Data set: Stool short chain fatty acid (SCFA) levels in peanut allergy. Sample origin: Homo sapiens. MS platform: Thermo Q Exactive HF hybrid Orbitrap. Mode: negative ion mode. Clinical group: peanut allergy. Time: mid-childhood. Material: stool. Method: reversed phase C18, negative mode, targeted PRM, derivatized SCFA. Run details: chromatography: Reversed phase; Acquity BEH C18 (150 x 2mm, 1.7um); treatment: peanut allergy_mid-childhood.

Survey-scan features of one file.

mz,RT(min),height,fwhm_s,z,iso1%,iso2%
297.9934,9.07,7.7e3,23,-,-,-
214.0186,9.08,1.6e4,25,-,-,-
212.0200,9.08,6.7e3,17,-,-,-
492.8066,9.08,6.1e3,19,-,-,-
208.0726,9.08,5.6e3,4,-,-,-
411.8820,9.08,5.0e3,4,-,-,-
250.9650,9.08,1.2e4,60,-,-,-
424.8190,9.08,1.1e4,49,-,-,-
194.9883,9.09,8.2e3,47,-,-,-
323.9097,9.09,5.8e3,15,-,-,-
411.1857,9.09,6.5e3,2,-,-,-
402.1257,9.10,7.6e3,3,-,-,-
345.8648,9.10,5.4e3,5,-,-,-
470.1438,9.10,6.9e3,3,-,-,-
417.9259,9.10,6.6e3,58,-,-,-
400.9100,9.10,5.6e3,7,-,-,-
237.9077,9.10,5.5e3,14,-,-,-
242.8759,9.10,5.2e3,9,-,-,-
359.1543,9.11,7.4e3,3,-,-,-
325.1848,9.12,1.8e4,25,-,-,-
297.1534,9.12,1.6e4,35,-,-,-
215.0098,9.12,1.5e4,3,-,-,-
209.0851,9.12,1.3e4,6,-,-,-
196.9216,9.12,7.1e3,17,-,-,-
489.8305,9.12,6.5e3,7,-,-,-
243.0107,9.12,6.0e3,9,-,-,-
442.1490,9.12,1.7e4,3,-,-,-
294.9857,9.12,9.8e3,14,-,-,-
423.8435,9.12,7.2e3,7,-,-,-
289.8907,9.12,5.3e3,5,-,-,-
189.0529,9.12,5.2e3,34,-,-,-
395.9093,9.13,1.2e4,60,-,-,-
307.1505,9.13,7.1e3,3,-,-,-
168.9055,9.13,6.9e3,13,-,-,-
291.1666,9.13,6.6e3,2,-,-,-
243.1481,9.13,9.0e3,3,-,-,-
225.9157,9.13,6.3e3,58,-,-,-
346.0687,9.13,6.2e3,3,-,-,-
246.1579,9.13,6.1e3,3,-,-,-
180.8130,9.13,6.1e3,6,-,-,-
165.9310,9.13,5.5e3,2,-,-,-
222.0520,9.13,5.3e3,2,-,-,-
298.8749,9.14,5.1e3,9,-,-,-
262.0474,9.15,7.9e3,2,-,-,-
398.8872,9.15,4.9e3,17,-,-,-
284.9324,9.15,5.9e3,31,-,-,-
354.8970,9.15,5.2e3,10,-,-,-
301.0310,9.15,4.9e3,2,-,-,-
168.9197,9.15,5.3e3,33,-,-,-
415.1381,9.16,2.5e4,3,1,27,-
339.9116,9.16,7.8e3,4,-,-,-
478.1338,9.16,7.8e3,3,-,-,-
451.1150,9.16,6.9e3,3,-,-,-
193.9319,9.16,6.7e3,3,-,-,-
267.8871,9.16,5.0e3,4,-,-,-
207.8366,9.17,2.5e4,58,-,-,-
325.9070,9.17,6.1e3,44,-,-,-
165.0187,9.17,5.9e3,4,-,-,-
389.8924,9.17,4.9e3,3,-,-,-
174.9973,9.17,2.0e4,2,-,-,-
385.9397,9.17,7.0e3,59,-,-,-
332.9956,9.18,6.5e3,2,-,-,-
243.0104,9.18,5.0e3,3,-,-,-
191.0710,9.18,7.5e3,21,-,-,-
390.8752,9.18,7.1e3,12,-,-,-
438.8748,9.18,6.6e3,20,-,-,-
482.8783,9.18,5.5e3,10,-,-,-
304.0921,9.18,5.3e3,2,-,-,-
197.9228,9.18,5.2e3,7,-,-,-
320.1370,9.18,5.0e3,2,-,-,-
350.0977,9.19,1.3e4,2,-,-,-
320.9042,9.19,1.3e4,60,-,-,-
152.0346,9.19,1.0e4,8,-,-,-
230.9000,9.19,5.2e3,6,-,-,-
173.1179,9.19,8.7e3,13,-,-,-
282.1100,9.19,8.4e3,2,-,-,-
183.9127,9.19,6.4e3,12,-,-,-
237.1014,9.20,1.1e4,4,-,-,-
472.2211,9.20,1.2e4,3,-,-,-
239.0150,9.20,6.0e3,18,-,-,-
238.1083,9.20,5.4e3,2,-,-,-
454.2107,9.20,1.9e4,2,-,-,-
239.1232,9.20,1.6e4,9,-,-,-
215.0099,9.21,2.3e4,1,-,-,-
151.0393,9.22,1.9e4,18,-,-,-
281.2204,9.23,2.4e4,2,-,-,-
209.9351,9.23,1.5e4,63,-,-,-
456.0762,9.23,2.5e4,4,-,-,-
488.8951,9.23,2.1e4,3,-,-,-
173.0814,9.24,1.3e4,8,-,-,-
349.0819,9.25,2.6e4,4,-,-,-
297.1747,9.26,2.5e4,4,-,-,-
171.0657,9.26,1.7e4,6,-,-,-
386.0894,9.26,2.4e4,3,-,-,-
309.1542,9.26,2.4e4,6,-,-,-
415.0741,9.26,1.7e4,4,-,-,-
327.9217,9.27,2.2e4,79,-,-,-
289.1541,9.27,2.1e4,3,-,-,-
164.9987,9.27,1.5e4,3,-,-,-
224.9992,9.27,2.6e4,19,-,-,-
235.9900,9.28,1.7e4,5,-,-,-
330.1969,9.29,1.8e4,2,-,-,-
328.1872,9.29,1.7e4,3,-,-,-
286.9703,9.29,1.3e4,12,-,-,-
430.8624,9.29,7.7e3,12,-,-,-
369.0197,9.29,7.6e3,1,-,-,-
385.0911,9.30,1.9e4,2,-,-,-
233.9469,9.30,1.6e4,12,-,-,-
488.8295,9.30,1.5e4,12,-,-,-
182.8962,9.30,1.3e4,13,-,-,-
343.8677,9.30,1.2e4,12,-,-,-
159.0656,9.30,1.1e4,3,-,-,-
356.9414,9.30,7.5e3,6,-,-,-
359.8718,9.30,2.1e4,13,-,-,-
375.8786,9.30,2.1e4,15,-,-,-
298.9439,9.30,2.0e4,13,-,-,-
232.9320,9.30,1.9e4,79,-,-,-
239.1291,9.30,1.1e4,5,-,-,-
424.8191,9.30,1.1e4,12,-,-,-
469.9138,9.30,8.3e3,3,-,-,-
155.0307,9.30,8.3e3,4,-,-,-
199.9361,9.30,7.7e3,12,-,-,-
305.1379,9.30,6.9e3,1,-,-,-
355.8559,9.30,6.7e3,12,-,-,-
250.8843,9.30,6.3e3,11,-,-,-
405.8771,9.30,1.0e4,5,-,-,-
282.1100,9.30,9.2e3,3,-,-,-
182.9881,9.30,8.8e3,2,-,-,-
488.8951,9.30,8.3e3,12,-,-,-
150.9821,9.31,1.3e4,13,-,-,-
437.8491,9.31,1.2e4,12,-,-,-
225.9157,9.31,8.3e3,9,-,-,-
366.9314,9.31,7.2e3,10,-,-,-
323.9098,9.31,6.8e3,11,-,-,-
179.9807,9.31,6.1e3,9,-,-,-
202.9607,9.31,5.5e3,10,-,-,-
342.8254,9.31,5.1e3,2,-,-,-
174.9978,9.31,1.6e4,1,-,-,-
255.9511,9.31,1.4e4,12,-,-,-
433.0946,9.31,9.0e3,3,-,-,-
304.0920,9.31,8.9e3,2,-,-,-
226.1106,9.31,7.6e3,11,-,-,-
181.0171,9.31,7.4e3,5,-,-,-
187.9342,9.31,6.8e3,12,-,-,-
214.0186,9.31,5.5e3,11,-,-,-
320.1370,9.31,5.5e3,2,-,-,-
228.9637,9.31,5.0e3,8,-,-,-
274.0783,9.32,2.2e4,3,-,-,-
307.8910,9.32,1.4e4,11,-,-,-
237.1015,9.32,1.1e4,3,-,-,-
201.1130,9.32,7.2e3,11,-,-,-
449.0151,9.32,7.2e3,2,-,-,-
339.9119,9.32,6.7e3,1,-,-,-
489.8718,9.32,5.7e3,1,-,-,-
417.9258,9.32,5.6e3,11,-,-,-
492.8066,9.32,5.5e3,11,-,-,-
328.9042,9.32,2.4e4,13,-,-,-
279.9551,9.32,1.1e4,11,-,-,-
330.8997,9.32,9.9e3,12,-,-,-
350.0977,9.32,9.3e3,3,-,-,-
193.9264,9.32,7.4e3,8,-,-,-
354.9579,9.32,6.6e3,10,-,-,-
263.8898,9.33,6.7e3,10,-,-,-
369.8615,9.33,1.1e4,12,-,-,-
159.8861,9.33,9.0e3,11,-,-,-
438.8747,9.33,6.9e3,11,-,-,-
207.8776,9.33,6.2e3,6,-,-,-
235.8616,9.34,1.5e4,8,-,-,-
265.8904,9.34,1.3e4,12,-,-,-
407.8728,9.34,8.2e3,11,-,-,-
283.9474,9.34,6.5e3,9,-,-,-
191.0710,9.34,5.5e3,6,-,-,-
199.0022,9.34,5.3e3,2,-,-,-
160.8414,9.34,1.8e4,11,-,-,-
273.1712,9.34,6.5e3,2,-,-,-
199.0586,9.34,5.4e3,7,-,-,-
226.1530,9.35,1.2e4,8,-,-,-
255.9222,9.35,6.3e3,10,-,-,-
156.8946,9.35,5.7e3,3,-,-,-
442.8948,9.35,1.2e4,13,-,-,-
472.2210,9.35,7.8e3,2,-,-,-
228.9030,9.35,7.5e3,10,-,-,-
326.1884,9.35,6.1e3,6,-,-,-
220.9128,9.35,5.3e3,8,-,-,-
296.8907,9.35,5.1e3,4,-,-,-
293.8853,9.36,1.6e4,12,-,-,-
247.9625,9.36,6.2e3,5,-,-,-
392.8471,9.36,5.9e3,8,-,-,-
326.8550,9.36,5.7e3,10,-,-,-
224.9134,9.36,5.3e3,10,-,-,-
215.9301,9.36,2.0e4,4,-,-,-
168.0296,9.36,1.5e4,14,-,-,-
164.8355,9.36,6.6e3,10,-,-,-
362.9416,9.36,5.2e3,9,-,-,-
217.9281,9.36,2.3e4,3,-,-,-
325.9017,9.36,1.2e4,11,-,-,-
321.9046,9.36,7.1e3,11,-,-,-
210.9370,9.36,6.2e3,9,-,-,-
361.8729,9.37,2.0e4,13,-,-,-
241.8923,9.37,7.4e3,6,-,-,-
